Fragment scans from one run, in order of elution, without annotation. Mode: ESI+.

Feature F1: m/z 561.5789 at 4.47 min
  116.070 (18)
  175.108 (18)
  185.165 (16)
  185.183 (8)
  208.096 (10)
  213.158 (25)
  281.118 (9)
  289.154 (10)
  321.141 (9)
  326.243 (11)
  352.185 (44)
  353.174 (27)
  358.135 (13)
  358.199 (11)
  396.136 (10)
  427.104 (12)
  456.210 (16)
  541.188 (9)
  547.142 (11)
  558.206 (12)
  559.241 (8)
  561.585 (100)

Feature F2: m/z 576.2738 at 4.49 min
  98.094 (48)
  116.069 (60)
  120.081 (88)
  139.048 (34)
  144.079 (43)
  151.039 (39)
  162.092 (100)
  166.052 (33)
  166.086 (74)
  190.087 (36)
  201.122 (54)
  208.099 (55)
  211.107 (36)
  248.972 (38)
  268.112 (34)
  284.104 (36)
  367.069 (70)
  368.177 (50)
  373.134 (42)
  394.210 (34)
  401.182 (43)
  454.087 (38)

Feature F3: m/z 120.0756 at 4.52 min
  95.050 (7)
  102.045 (15)
  103.053 (100)
  104.058 (12)
  105.043 (36)
  118.064 (4)
  120.079 (18)

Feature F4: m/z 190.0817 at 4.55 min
  103.053 (46)
  104.056 (6)
  120.080 (100)
  121.084 (12)
  131.048 (5)
  144.080 (14)
  164.106 (3)

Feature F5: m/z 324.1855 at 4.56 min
  95.022 (1)
  97.991 (1)
  103.054 (1)
  105.069 (1)
  114.090 (1)
  116.069 (1)
  116.105 (1)
  118.085 (1)
  120.080 (5)
  130.008 (1)
  150.052 (2)
  153.100 (2)
  166.087 (1)
  194.079 (1)
  202.055 (1)
  262.153 (1)
  279.168 (2)
  280.163 (26)
  281.166 (3)
  306.179 (13)
  307.181 (4)
  324.189 (100)

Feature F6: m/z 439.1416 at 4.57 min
  132.102 (3)
  185.165 (3)
  230.078 (100)
  231.082 (13)
  231.170 (40)
  232.174 (6)

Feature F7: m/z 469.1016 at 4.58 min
  95.059 (14)
  120.080 (55)
  129.101 (14)
  162.091 (14)
  166.087 (21)
  171.968 (18)
  175.006 (16)
  178.107 (14)
  190.031 (60)
  202.089 (16)
  217.019 (56)
  218.026 (100)
  220.042 (27)
  222.110 (47)
  235.030 (19)
  236.035 (22)
  263.022 (57)
  266.100 (33)
  277.157 (15)
  299.169 (20)
  321.181 (64)
  321.684 (20)

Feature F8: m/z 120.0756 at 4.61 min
  95.047 (10)
  102.046 (3)
  102.058 (6)
  103.053 (100)
  103.073 (3)
  104.057 (8)
  105.043 (28)
  117.055 (4)

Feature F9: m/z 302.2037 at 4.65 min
  96.079 (26)
  99.006 (12)
  103.053 (31)
  105.068 (28)
  114.090 (12)
  117.069 (15)
  121.073 (11)
  125.023 (14)
  131.048 (100)
  132.052 (8)
  137.060 (7)
  141.069 (8)
  147.044 (16)
  154.086 (6)
  165.055 (16)
  183.117 (14)
  185.059 (27)
  203.070 (9)
  229.086 (8)
  251.107 (10)
  269.118 (7)
  286.143 (38)

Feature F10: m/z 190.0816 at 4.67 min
  103.052 (25)
  104.056 (7)
  105.045 (5)
  105.068 (5)
  107.011 (8)
  107.047 (8)
  115.054 (12)
  117.068 (8)
  118.064 (6)
  120.080 (29)
  121.076 (18)
  122.083 (5)
  128.937 (8)
  131.049 (100)
  132.053 (10)
  135.091 (23)
  136.099 (16)
  137.108 (6)
  143.072 (5)
  144.082 (10)
  149.107 (16)
  163.086 (13)

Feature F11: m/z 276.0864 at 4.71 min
  100.111 (7)
  115.054 (12)
  120.080 (9)
  122.059 (9)
  124.086 (7)
  142.041 (7)
  155.060 (9)
  157.075 (7)
  164.073 (9)
  170.064 (10)
  190.078 (8)
  191.085 (61)
  192.093 (100)
  202.077 (10)
  203.085 (21)
  204.094 (12)
  205.102 (7)
  207.114 (6)
  210.078 (6)
  212.073 (11)
  220.088 (78)
  235.111 (9)

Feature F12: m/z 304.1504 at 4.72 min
  95.060 (21)
  98.094 (23)
  103.053 (28)
  105.069 (45)
  117.068 (53)
  120.080 (47)
  124.039 (23)
  126.092 (22)
  129.070 (25)
  130.064 (38)
  131.049 (90)
  131.116 (31)
  132.049 (29)
  134.955 (30)
  136.975 (21)
  137.104 (21)
  146.095 (26)
  154.086 (100)
  165.057 (26)
  185.073 (21)
  188.074 (23)
  211.119 (22)

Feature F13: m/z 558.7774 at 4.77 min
  133.060 (67)
  134.063 (4)
  157.097 (5)
  173.056 (51)
  174.058 (4)
  185.165 (4)
  190.082 (100)
  191.084 (7)
  213.159 (4)
  272.124 (4)
  289.151 (47)
  290.154 (5)
  402.236 (10)
  414.708 (7)
  464.244 (8)
  464.746 (3)
  487.214 (4)
  489.156 (4)
  492.754 (3)
  543.299 (5)
  558.782 (3)

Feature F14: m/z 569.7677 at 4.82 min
  120.079 (20)
  133.060 (24)
  134.026 (15)
  171.113 (18)
  173.055 (15)
  183.149 (14)
  190.082 (40)
  196.133 (18)
  208.057 (13)
  214.146 (18)
  274.093 (13)
  308.162 (37)
  309.166 (23)
  313.116 (27)
  313.156 (23)
  331.137 (26)
  561.253 (16)
  565.284 (25)
  566.284 (100)
  567.099 (14)
  567.283 (27)
  569.771 (81)

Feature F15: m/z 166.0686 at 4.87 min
  95.059 (84)
  96.062 (5)
  107.012 (7)
  109.027 (11)
  112.086 (30)
  122.070 (3)
  136.039 (14)
  137.023 (100)
  138.026 (7)
  138.065 (7)
  152.081 (6)

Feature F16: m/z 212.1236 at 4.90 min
  95.058 (17)
  96.042 (15)
  98.059 (100)
  103.053 (11)
  114.089 (44)
  115.052 (14)
  120.046 (16)
  120.081 (64)
  121.027 (26)
  121.083 (24)
  127.085 (16)
  133.075 (18)
  135.096 (11)
  137.074 (11)
  138.128 (32)
  150.079 (14)
  152.107 (15)
  154.073 (40)
  155.062 (11)
  163.114 (11)
  183.148 (19)
  194.118 (13)

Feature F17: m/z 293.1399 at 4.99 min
  95.059 (4)
  99.080 (6)
  100.111 (7)
  103.053 (7)
  104.051 (100)
  105.070 (7)
  110.070 (9)
  113.964 (4)
  114.091 (15)
  118.064 (5)
  120.080 (81)
  130.064 (12)
  142.086 (4)
  147.091 (5)
  156.078 (4)
  166.087 (18)
  175.087 (7)
  203.085 (4)
  203.119 (6)
  206.101 (4)
  232.096 (7)
  249.123 (6)

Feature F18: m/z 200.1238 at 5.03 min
  98.059 (59)
  100.019 (19)
  100.073 (41)
  103.054 (26)
  110.071 (32)
  112.073 (21)
  115.052 (35)
  117.067 (36)
  118.065 (26)
  124.111 (64)
  127.054 (29)
  129.068 (19)
  137.019 (22)
  141.139 (31)
  153.066 (36)
  154.073 (100)
  155.062 (32)
  158.097 (23)
  169.132 (78)
  186.093 (21)
  190.077 (31)
  197.129 (57)

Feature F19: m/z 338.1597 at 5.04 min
  101.040 (10)
  109.100 (10)
  120.079 (11)
  130.085 (18)
  134.955 (14)
  147.113 (7)
  161.045 (19)
  186.087 (7)
  189.040 (83)
  190.042 (11)
  191.038 (12)
  199.143 (33)
  225.100 (11)
  227.137 (16)
  231.170 (12)
  272.115 (22)
  297.069 (15)
  315.083 (7)
  322.153 (7)
  335.148 (100)
  336.151 (22)
  338.162 (96)

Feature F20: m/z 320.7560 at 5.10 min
  110.069 (9)
  114.090 (68)
  115.093 (7)
  120.079 (6)
  142.086 (60)
  150.129 (43)
  164.127 (10)
  185.165 (50)
  196.133 (49)
  197.135 (6)
  202.191 (74)
  203.193 (7)
  213.160 (64)
  214.163 (8)
  220.168 (100)
  221.168 (7)
  227.175 (7)
  245.186 (18)
  276.710 (43)
  277.212 (17)
  318.166 (21)
  318.667 (6)

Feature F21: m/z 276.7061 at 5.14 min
  95.084 (6)
  109.100 (4)
  110.070 (11)
  126.090 (4)
  129.101 (11)
  144.081 (5)
  156.076 (5)
  191.086 (10)
  192.094 (32)
  197.127 (6)
  202.074 (3)
  203.084 (15)
  204.093 (7)
  205.101 (20)
  219.080 (4)
  220.088 (100)
  231.080 (6)
  235.112 (20)
  263.106 (3)

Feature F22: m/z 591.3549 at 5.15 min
  120.079 (40)
  129.101 (32)
  132.045 (19)
  132.100 (32)
  133.087 (100)
  134.088 (38)
  144.101 (30)
  172.097 (30)
  177.111 (54)
  193.091 (20)
  213.123 (21)
  221.103 (23)
  229.067 (21)
  284.090 (19)
  292.112 (32)
  292.193 (20)
  299.113 (38)
  303.196 (19)
  319.122 (31)
  325.171 (29)
  437.149 (20)
  449.333 (20)

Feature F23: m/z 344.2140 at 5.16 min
  105.068 (15)
  110.059 (20)
  110.070 (31)
  114.090 (31)
  120.079 (16)
  130.064 (18)
  130.086 (23)
  131.049 (56)
  134.956 (25)
  136.038 (32)
  138.032 (23)
  144.080 (22)
  147.038 (16)
  148.972 (15)
  154.049 (100)
  199.145 (31)
  240.100 (35)
  258.111 (73)
  259.115 (24)
  300.133 (23)
  303.141 (15)
  340.180 (18)

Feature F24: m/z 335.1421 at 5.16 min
  95.059 (25)
  95.084 (39)
  99.042 (21)
  105.069 (17)
  109.100 (18)
  110.070 (44)
  112.085 (15)
  114.091 (100)
  120.080 (18)
  133.085 (48)
  142.085 (33)
  144.078 (17)
  145.018 (18)
  146.025 (15)
  177.113 (16)
  179.965 (21)
  189.044 (26)
  196.134 (19)
  207.090 (18)
  213.162 (16)
  233.070 (28)
  277.092 (16)

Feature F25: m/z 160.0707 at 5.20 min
  115.054 (5)
  117.057 (21)
  118.064 (100)
  119.067 (15)
  143.073 (4)
  144.081 (4)

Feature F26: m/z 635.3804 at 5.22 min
  117.090 (5)
  120.080 (21)
  131.069 (6)
  133.086 (94)
  134.088 (8)
  166.087 (10)
  171.149 (66)
  175.097 (5)
  175.118 (19)
  177.113 (26)
  199.144 (87)
  221.141 (9)
  233.164 (17)
  261.160 (7)
  265.156 (8)
  271.176 (11)
  346.211 (10)
  364.224 (24)
  418.245 (20)
  419.250 (8)
  435.270 (4)
  633.407 (100)

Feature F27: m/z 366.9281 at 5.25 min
  120.080 (6)
  166.086 (17)
  171.149 (100)
  172.152 (10)
  199.144 (83)
  200.147 (10)
  265.155 (26)
  266.158 (5)
  364.223 (9)
  366.932 (4)

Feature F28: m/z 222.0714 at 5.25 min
  95.059 (16)
  95.085 (10)
  103.053 (49)
  110.070 (29)
  112.075 (8)
  117.057 (7)
  120.080 (100)
  121.028 (91)
  121.080 (6)
  128.053 (7)
  129.102 (7)
  130.065 (7)
  134.957 (18)
  143.070 (9)
  144.079 (22)
  148.074 (6)
  176.072 (8)
  189.069 (10)
  190.078 (7)
  191.087 (46)
  192.091 (12)
  207.089 (9)

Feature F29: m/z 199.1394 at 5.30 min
  98.059 (94)
  100.075 (41)
  105.033 (22)
  108.079 (30)
  115.053 (41)
  124.112 (45)
  128.050 (23)
  128.064 (23)
  128.951 (31)
  129.070 (23)
  132.044 (58)
  136.075 (33)
  141.140 (32)
  142.064 (37)
  143.072 (58)
  150.091 (36)
  153.066 (24)
  154.073 (100)
  156.080 (24)
  169.133 (28)
  174.092 (30)
  197.127 (33)

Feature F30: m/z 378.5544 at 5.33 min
  99.043 (18)
  100.050 (13)
  104.051 (13)
  111.043 (18)
  122.064 (31)
  129.053 (10)
  129.102 (12)
  133.085 (100)
  144.078 (23)
  155.069 (21)
  163.107 (10)
  166.092 (19)
  175.097 (12)
  177.112 (27)
  197.110 (14)
  219.123 (25)
  241.136 (20)
  263.149 (10)
  375.199 (13)
  375.937 (11)
  376.272 (12)
  376.933 (10)

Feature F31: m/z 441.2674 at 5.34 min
  98.058 (28)
  100.021 (8)
  120.080 (17)
  122.064 (11)
  126.054 (15)
  129.102 (10)
  141.102 (12)
  146.026 (7)
  159.112 (13)
  183.114 (16)
  183.150 (43)
  204.137 (8)
  211.106 (11)
  211.144 (35)
  223.111 (41)
  231.171 (30)
  235.110 (9)
  324.191 (13)
  328.221 (31)
  329.225 (7)
  342.202 (17)
  441.270 (100)

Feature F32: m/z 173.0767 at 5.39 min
  95.059 (100)
  96.063 (7)
  108.019 (12)
  112.086 (34)
  122.070 (4)
  135.031 (26)
  136.015 (12)
  138.065 (8)
  150.055 (20)
  151.038 (88)
  152.042 (7)
  152.082 (5)

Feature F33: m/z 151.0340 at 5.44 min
  103.053 (100)
  104.007 (8)
  104.056 (22)
  105.043 (20)
  106.045 (6)
  107.045 (5)
  108.953 (5)
  112.954 (6)
  117.058 (5)
  118.051 (6)
  119.913 (5)
  120.047 (6)
  121.993 (6)
  122.027 (5)
  122.969 (6)
  126.042 (8)
  128.061 (5)
  130.938 (6)
  131.044 (6)
  132.052 (5)
  141.021 (5)
  144.084 (6)

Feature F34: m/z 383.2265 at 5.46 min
  112.086 (4)
  120.080 (51)
  121.083 (4)
  133.085 (3)
  171.149 (100)
  172.152 (10)
  191.103 (4)
  199.144 (36)
  200.147 (4)
  219.149 (10)
  233.165 (12)
  247.144 (5)
  271.166 (3)
  345.196 (7)
  380.224 (5)
  383.230 (79)

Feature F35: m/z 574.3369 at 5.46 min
  120.080 (1)
  171.149 (3)
  199.144 (2)
  346.213 (1)
  466.760 (1)
  475.273 (1)
  479.294 (1)
  479.794 (1)
  552.328 (1)
  552.831 (1)
  565.334 (1)
  565.835 (1)
  574.341 (100)

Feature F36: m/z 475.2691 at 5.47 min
  120.080 (11)
  159.092 (4)
  171.149 (32)
  172.153 (4)
  199.144 (16)
  205.102 (2)
  219.149 (3)
  220.089 (3)
  233.164 (3)
  247.143 (2)
  375.937 (3)
  383.230 (63)
  383.898 (16)
  384.234 (4)
  401.737 (8)
  402.240 (6)
  402.740 (2)
  466.759 (5)
  467.266 (2)
  475.273 (100)

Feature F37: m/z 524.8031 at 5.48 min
  120.080 (11)
  133.085 (57)
  155.070 (12)
  171.151 (9)
  177.111 (13)
  195.122 (7)
  243.123 (8)
  272.156 (7)
  281.114 (15)
  287.149 (16)
  375.940 (10)
  376.274 (9)
  376.944 (9)
  377.270 (8)
  383.230 (28)
  414.201 (11)
  414.705 (7)
  475.273 (44)
  475.770 (22)
  476.279 (11)
  523.273 (100)
  524.807 (71)

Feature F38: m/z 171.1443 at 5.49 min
  95.058 (65)
  95.994 (25)
  107.035 (24)
  108.016 (28)
  112.087 (22)
  115.053 (26)
  116.004 (47)
  116.050 (38)
  116.986 (27)
  117.057 (60)
  117.067 (38)
  127.054 (70)
  128.062 (24)
  129.061 (24)
  130.062 (100)
  132.101 (26)
  134.098 (22)
  144.080 (93)
  151.037 (43)
  153.059 (22)
  154.065 (43)
  155.059 (76)

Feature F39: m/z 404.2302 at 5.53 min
  95.085 (23)
  102.066 (23)
  114.091 (32)
  120.080 (71)
  129.102 (41)
  133.085 (100)
  144.076 (49)
  166.088 (49)
  171.150 (56)
  177.112 (42)
  188.103 (30)
  199.145 (23)
  203.041 (19)
  210.118 (16)
  243.138 (21)
  257.197 (19)
  267.134 (80)
  375.281 (18)
  375.938 (33)
  376.275 (25)
  383.228 (19)
  385.294 (40)

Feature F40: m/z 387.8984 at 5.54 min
  120.080 (19)
  129.101 (19)
  130.086 (31)
  133.085 (7)
  147.112 (100)
  148.115 (7)
  177.112 (4)
  185.165 (44)
  186.168 (6)
  213.160 (16)
  214.180 (76)
  215.183 (9)
  233.165 (7)
  242.175 (23)
  243.178 (3)
  246.181 (4)
  345.197 (4)
  348.780 (3)
  387.902 (38)

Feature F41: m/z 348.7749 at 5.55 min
  95.059 (7)
  100.111 (100)
  101.114 (7)
  112.086 (28)
  114.090 (81)
  128.106 (45)
  141.113 (8)
  142.086 (85)
  143.089 (7)
  156.102 (47)
  185.165 (21)
  199.181 (13)
  210.148 (11)
  213.160 (14)
  225.171 (11)
  227.176 (32)
  241.191 (6)
  244.213 (27)
  255.170 (10)
  340.260 (31)
  341.263 (8)
  348.779 (13)

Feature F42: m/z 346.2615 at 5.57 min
  100.111 (100)
  101.115 (8)
  112.086 (31)
  114.091 (78)
  120.080 (8)
  128.106 (43)
  141.113 (8)
  142.086 (89)
  156.102 (50)
  185.165 (20)
  199.181 (9)
  210.148 (9)
  213.160 (22)
  225.171 (10)
  227.176 (37)
  234.183 (8)
  239.187 (9)
  241.193 (8)
  244.213 (23)
  326.244 (8)
  340.259 (36)
  341.263 (8)

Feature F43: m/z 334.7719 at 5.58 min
  95.084 (9)
  100.111 (100)
  101.113 (7)
  114.090 (15)
  120.065 (14)
  120.080 (16)
  128.106 (9)
  129.102 (8)
  142.085 (13)
  156.101 (10)
  157.137 (14)
  190.123 (88)
  191.126 (12)
  199.180 (8)
  202.191 (16)
  210.148 (16)
  213.160 (8)
  216.207 (11)
  218.117 (21)
  227.175 (24)
  234.183 (20)
  290.725 (11)

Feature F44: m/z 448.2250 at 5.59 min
  99.043 (24)
  102.066 (9)
  111.044 (16)
  120.080 (8)
  122.064 (28)
  129.100 (9)
  131.069 (9)
  133.085 (100)
  134.089 (8)
  144.078 (20)
  155.070 (16)
  166.092 (15)
  175.094 (10)
  177.111 (21)
  199.097 (8)
  221.138 (8)
  241.136 (8)
  363.181 (11)
  376.937 (8)
  381.940 (12)
  382.279 (11)
  448.227 (82)

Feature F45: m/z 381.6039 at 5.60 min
  97.100 (12)
  104.052 (23)
  120.080 (19)
  129.102 (75)
  171.149 (29)
  199.145 (12)
  226.218 (12)
  257.198 (25)
  284.877 (12)
  306.209 (12)
  306.880 (12)
  354.271 (34)
  354.936 (12)
  360.274 (36)
  360.941 (11)
  369.929 (15)
  370.267 (15)
  375.936 (54)
  376.274 (100)
  376.780 (11)
  376.943 (28)
  377.278 (14)

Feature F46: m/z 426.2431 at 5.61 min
  104.052 (15)
  120.080 (43)
  129.101 (22)
  130.085 (24)
  133.085 (100)
  144.076 (40)
  147.111 (22)
  157.059 (12)
  166.090 (41)
  171.148 (57)
  177.112 (33)
  188.104 (32)
  199.141 (17)
  211.144 (13)
  231.169 (18)
  260.197 (14)
  328.226 (23)
  382.279 (25)
  387.904 (22)
  388.235 (18)
  391.175 (13)
  424.292 (15)

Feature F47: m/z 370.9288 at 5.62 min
  95.084 (13)
  100.112 (17)
  104.052 (19)
  109.100 (17)
  123.116 (10)
  129.101 (100)
  142.085 (14)
  171.149 (11)
  227.176 (16)
  257.197 (31)
  294.891 (18)
  310.274 (13)
  334.774 (23)
  340.260 (11)
  357.940 (11)
  358.273 (14)
  363.948 (63)
  364.280 (26)
  365.953 (23)
  366.285 (11)
  367.284 (10)
  370.932 (48)

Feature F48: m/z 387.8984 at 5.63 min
  120.080 (44)
  121.083 (4)
  144.080 (9)
  171.149 (100)
  172.152 (9)
  191.103 (5)
  199.144 (36)
  200.148 (4)
  219.149 (8)
  233.165 (10)
  247.144 (5)
  352.203 (7)
  387.901 (86)

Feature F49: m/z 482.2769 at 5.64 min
  120.080 (13)
  133.084 (4)
  144.080 (4)
  171.149 (30)
  172.152 (2)
  199.144 (13)
  219.150 (3)
  220.088 (4)
  233.164 (3)
  247.143 (2)
  387.901 (56)
  388.236 (44)
  388.904 (7)
  408.745 (8)
  409.247 (3)
  436.767 (2)
  450.244 (4)
  458.225 (3)
  473.770 (4)
  474.271 (3)
  480.254 (5)
  482.280 (100)

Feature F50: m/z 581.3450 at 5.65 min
  120.080 (1)
  133.085 (1)
  171.149 (3)
  199.144 (2)
  473.767 (1)
  474.267 (1)
  482.280 (1)
  486.301 (1)
  531.816 (1)
  559.336 (1)
  572.344 (1)
  572.839 (1)
  578.319 (1)
  581.349 (100)

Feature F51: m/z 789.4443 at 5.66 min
  129.102 (8)
  130.064 (13)
  147.112 (11)
  159.092 (29)
  246.181 (12)
  260.139 (9)
  260.196 (11)
  270.123 (9)
  296.125 (13)
  312.135 (21)
  330.145 (10)
  359.266 (5)
  413.181 (48)
  414.186 (11)
  431.192 (34)
  432.195 (6)
  460.314 (8)
  512.250 (15)
  526.267 (19)
  581.349 (23)
  581.852 (11)
  789.446 (100)

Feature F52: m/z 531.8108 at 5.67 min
  120.079 (5)
  129.101 (4)
  133.085 (8)
  146.028 (11)
  159.092 (5)
  171.149 (4)
  199.145 (4)
  382.277 (4)
  387.900 (13)
  388.234 (10)
  430.802 (16)
  431.192 (5)
  431.305 (10)
  451.807 (4)
  482.280 (16)
  482.781 (10)
  483.288 (4)
  528.310 (9)
  528.817 (18)
  529.320 (6)
  530.281 (14)
  531.814 (100)

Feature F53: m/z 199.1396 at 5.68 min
  98.059 (100)
  99.063 (11)
  100.074 (30)
  100.989 (10)
  106.990 (16)
  109.075 (12)
  116.021 (11)
  116.977 (16)
  120.045 (15)
  123.089 (12)
  124.111 (20)
  126.045 (12)
  129.056 (14)
  134.102 (12)
  144.052 (12)
  150.092 (11)
  150.115 (11)
  153.066 (18)
  154.073 (30)
  159.070 (13)
  169.133 (51)
  197.129 (34)

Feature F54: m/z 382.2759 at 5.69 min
  100.111 (4)
  104.052 (7)
  120.080 (9)
  129.101 (23)
  166.086 (5)
  171.150 (9)
  185.165 (23)
  186.168 (10)
  199.144 (4)
  213.160 (16)
  214.162 (5)
  226.216 (5)
  257.198 (6)
  279.168 (5)
  306.881 (5)
  308.976 (4)
  341.784 (5)
  354.881 (3)
  370.271 (5)
  376.276 (26)
  376.942 (10)
  382.279 (100)

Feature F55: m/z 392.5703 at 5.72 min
  112.086 (7)
  114.090 (4)
  120.080 (37)
  142.085 (11)
  144.080 (7)
  149.023 (4)
  185.165 (100)
  186.168 (14)
  191.103 (4)
  213.160 (36)
  214.162 (5)
  220.169 (4)
  233.165 (19)
  261.160 (6)
  276.710 (5)
  326.243 (6)
  352.204 (6)
  353.273 (5)
  355.786 (11)
  369.951 (4)
  385.293 (4)
  387.232 (4)

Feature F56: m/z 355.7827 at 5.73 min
  100.111 (100)
  101.114 (5)
  112.086 (15)
  114.090 (43)
  128.106 (52)
  141.113 (6)
  142.086 (44)
  156.102 (51)
  185.165 (9)
  199.180 (16)
  210.149 (6)
  213.160 (6)
  224.165 (5)
  227.176 (20)
  239.187 (6)
  241.192 (9)
  244.213 (15)
  258.228 (6)
  269.186 (6)
  340.259 (16)
  354.276 (18)
  355.786 (14)

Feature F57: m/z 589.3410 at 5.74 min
  111.043 (9)
  131.070 (6)
  133.085 (100)
  134.089 (6)
  137.059 (5)
  155.070 (6)
  175.098 (5)
  177.112 (37)
  195.123 (9)
  199.096 (8)
  221.138 (9)
  239.149 (13)
  243.123 (11)
  283.176 (10)
  287.149 (9)
  327.202 (7)
  331.176 (7)
  371.227 (6)
  376.278 (19)
  376.943 (8)
  415.253 (7)
  563.910 (6)

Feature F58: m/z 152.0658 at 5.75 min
  96.042 (16)
  100.940 (13)
  101.009 (10)
  103.053 (100)
  104.055 (12)
  105.042 (13)
  105.065 (9)
  106.066 (9)
  108.015 (21)
  109.009 (9)
  113.963 (9)
  115.052 (11)
  120.044 (64)
  121.073 (13)
  124.074 (12)
  125.044 (15)
  126.043 (10)
  127.053 (10)
  129.047 (9)
  131.048 (28)
  137.047 (20)
  137.069 (14)

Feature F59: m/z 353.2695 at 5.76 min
  100.111 (100)
  101.114 (6)
  112.086 (20)
  114.090 (46)
  128.106 (52)
  129.104 (4)
  141.112 (6)
  142.086 (48)
  156.101 (50)
  185.165 (7)
  199.181 (14)
  210.148 (6)
  213.159 (9)
  227.177 (22)
  234.183 (7)
  239.187 (10)
  241.192 (9)
  244.213 (15)
  258.229 (9)
  269.186 (5)
  340.260 (15)
  350.170 (7)

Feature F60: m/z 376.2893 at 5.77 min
  104.052 (26)
  129.101 (34)
  142.086 (21)
  185.164 (12)
  196.133 (16)
  202.191 (48)
  213.160 (16)
  220.168 (64)
  226.216 (11)
  257.197 (11)
  276.710 (100)
  277.211 (37)
  277.713 (7)
  300.878 (12)
  326.244 (59)
  327.247 (13)
  333.252 (85)
  333.754 (41)
  334.255 (9)
  364.931 (8)
  370.272 (63)
  370.939 (20)

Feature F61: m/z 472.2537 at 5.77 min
  102.066 (14)
  104.052 (7)
  124.079 (6)
  129.102 (17)
  133.085 (37)
  155.098 (9)
  158.118 (17)
  177.113 (14)
  220.089 (7)
  226.218 (5)
  370.272 (17)
  370.939 (5)
  371.268 (6)
  376.276 (89)
  376.944 (24)
  377.276 (9)
  385.293 (19)
  385.791 (5)
  450.810 (10)
  451.316 (6)
  470.240 (4)
  472.257 (100)

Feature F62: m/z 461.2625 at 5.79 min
  104.051 (13)
  120.080 (15)
  122.062 (16)
  129.102 (47)
  130.063 (17)
  133.085 (100)
  144.077 (57)
  166.090 (22)
  177.112 (30)
  188.103 (26)
  210.116 (13)
  221.138 (19)
  226.217 (17)
  232.128 (13)
  365.952 (20)
  370.273 (29)
  371.938 (17)
  376.276 (81)
  376.947 (27)
  385.292 (32)
  385.797 (18)
  459.242 (61)

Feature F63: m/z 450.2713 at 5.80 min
  102.066 (19)
  104.052 (20)
  124.079 (25)
  129.102 (52)
  133.085 (100)
  144.080 (14)
  146.093 (12)
  147.112 (17)
  177.113 (37)
  211.145 (15)
  221.140 (15)
  246.186 (16)
  257.197 (12)
  370.270 (19)
  376.277 (82)
  376.944 (35)
  385.291 (15)
  414.206 (17)
  445.797 (14)
  447.796 (64)
  447.975 (15)
  448.297 (38)

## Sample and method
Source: Photorhabdus or Xenorhabdus
Mass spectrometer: impact
Preparation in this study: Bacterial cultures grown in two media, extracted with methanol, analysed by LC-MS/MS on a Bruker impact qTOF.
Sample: extract: methanol; method: Bruker impact qTOF LC-MS/MS; material: bacterial culture extract
Study: PhotoXeno Thai screen
Accession: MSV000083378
